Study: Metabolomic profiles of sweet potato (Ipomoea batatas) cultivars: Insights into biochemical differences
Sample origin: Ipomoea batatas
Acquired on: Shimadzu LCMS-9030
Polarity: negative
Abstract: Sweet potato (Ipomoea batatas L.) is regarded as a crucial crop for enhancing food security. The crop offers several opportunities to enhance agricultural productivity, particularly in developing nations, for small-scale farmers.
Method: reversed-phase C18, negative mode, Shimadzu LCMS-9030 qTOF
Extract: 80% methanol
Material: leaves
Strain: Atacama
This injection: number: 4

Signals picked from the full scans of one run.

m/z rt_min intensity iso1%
447.8231 7.34 9.0e3 -
448.0405 7.34 8.2e3 46
448.2165 7.34 7.1e3 43
917.4955 7.34 3.1e4 -
448.0668 7.34 6.1e3 -
448.6660 7.34 5.3e3 -
447.6246 7.34 1.1e4 -
447.9665 7.34 7.9e3 25
895.5134 7.35 1.0e5 -
447.6978 7.35 1.1e4 -
447.8013 7.35 9.6e3 -
448.1646 7.35 5.7e3 -
918.4988 7.36 1.6e4 -
185.0220 7.36 7.3e3 -
279.2334 7.36 2.4e4 23
869.4978 7.37 8.9e4 48
891.4799 7.37 2.8e4 47
421.2722 7.38 1.7e4 -
540.1367 7.40 4.7e3 -
447.6499 7.40 6.1e3 -
448.7173 7.40 4.7e3 -
435.2526 7.42 1.5e4 26
339.2005 7.44 1.5e4 26
448.0138 7.45 5.8e3 -
280.1722 7.45 5.4e3 -
447.5932 7.47 4.5e3 -
521.1626 7.48 6.2e4 35
843.4820 7.49 3.4e4 44
421.2373 7.50 6.4e5 34
865.4637 7.50 1.3e4 44
421.6694 7.50 4.9e3 73
421.6967 7.50 4.9e3 53
421.7714 7.51 5.3e3 -
421.7156 7.52 4.5e3 -
489.2246 7.56 1.8e4 -
519.2141 7.56 6.9e3 -
635.2527 7.57 4.5e3 41
379.1590 7.60 4.8e3 -
867.4795 7.61 9.6e3 -
715.3719 7.61 7.2e3 -
893.4943 7.61 6.3e3 46
398.1330 7.61 5.2e3 35
845.4970 7.62 1.5e4 44
872.5159 7.62 4.8e3 30
542.1507 7.62 5.8e3 -
523.1780 7.63 3.9e4 34
134.8944 7.64 4.7e3 -
847.5128 7.64 1.8e4 45
255.1741 7.64 1.6e4 -
423.2528 7.65 5.9e5 30
255.2332 7.65 7.8e3 21
423.7370 7.65 4.7e3 -
521.2299 7.66 6.2e3 27
473.2685 7.68 4.7e3 34
491.2402 7.69 2.5e4 26
895.5112 7.82 4.6e3 47
873.5283 7.82 4.5e3 -
281.1846 7.83 7.0e3 -
549.1939 7.83 1.1e4 37
355.1589 7.83 5.8e3 36
449.2683 7.84 3.2e5 25
517.2560 7.84 1.6e4 -
619.2578 8.00 9.7e3 43
959.5978 8.00 5.8e3 60
115.9203 8.02 9.5e3 -
707.4676 8.03 1.9e4 43
710.4863 8.03 6.3e3 -
711.4957 8.04 5.0e3 33
685.4826 8.04 1.2e4 40
515.2791 8.04 1.0e4 29
116.9280 8.04 9.4e3 -
100.9332 8.04 8.2e3 -
671.4675 8.04 4.9e3 -
709.4824 8.05 1.5e4 -
683.4674 8.05 9.4e3 40
409.3119 8.05 6.3e3 35
144.9231 8.08 5.0e3 -
443.2483 8.10 7.8e3 36
476.2873 8.11 4.6e3 22
475.2842 8.12 1.5e4 -
709.3378 8.12 7.2e3 46
591.2627 8.13 2.4e4 41
473.2836 8.20 1.7e4 -
403.2863 8.20 4.9e3 28
474.2870 8.21 5.6e3 -
872.5222 8.48 9.8e3 -
740.5701 8.48 4.9e3 -
873.5250 8.50 5.7e3 46
786.5759 8.50 1.5e4 -
776.5470 8.51 9.1e3 52
787.5792 8.51 7.1e3 34
383.1901 8.60 4.6e3 39
451.2838 8.74 8.0e3 -
477.2996 8.75 1.1e4 29
409.3119 8.90 3.4e4 32
431.3175 9.05 1.9e4 32
355.3224 9.42 8.4e3 27
756.5285 9.53 5.2e3 -
822.5890 10.05 4.9e3 -
832.6178 10.08 5.9e3 54
936.5798 10.15 5.6e3 -
971.5531 10.16 2.5e4 59
981.5820 10.17 9.2e4 60
935.5762 10.17 9.7e3 -
748.5156 10.36 4.8e4 46
758.5444 10.36 9.2e4 45
713.5421 10.36 1.2e4 30
810.5156 10.36 6.7e3 -
750.5147 10.37 2.2e4 39
844.4907 10.37 2.2e4 59
826.5319 10.37 6.9e3 -
712.5388 10.38 2.8e4 -
860.6492 10.39 5.1e3 52
819.5286 10.62 6.9e3 47
833.5208 10.78 5.4e3 -
685.4770 10.94 4.6e3 -
684.4710 10.95 1.3e4 -
683.4675 10.98 3.0e4 -
983.5977 11.07 5.4e3 -
190.9284 11.65 1.3e4 -
336.8592 11.65 1.0e4 -
307.8565 11.68 4.5e3 -
326.8306 11.70 5.0e3 -
146.9383 11.71 8.4e3 -
308.8639 11.72 5.8e3 -
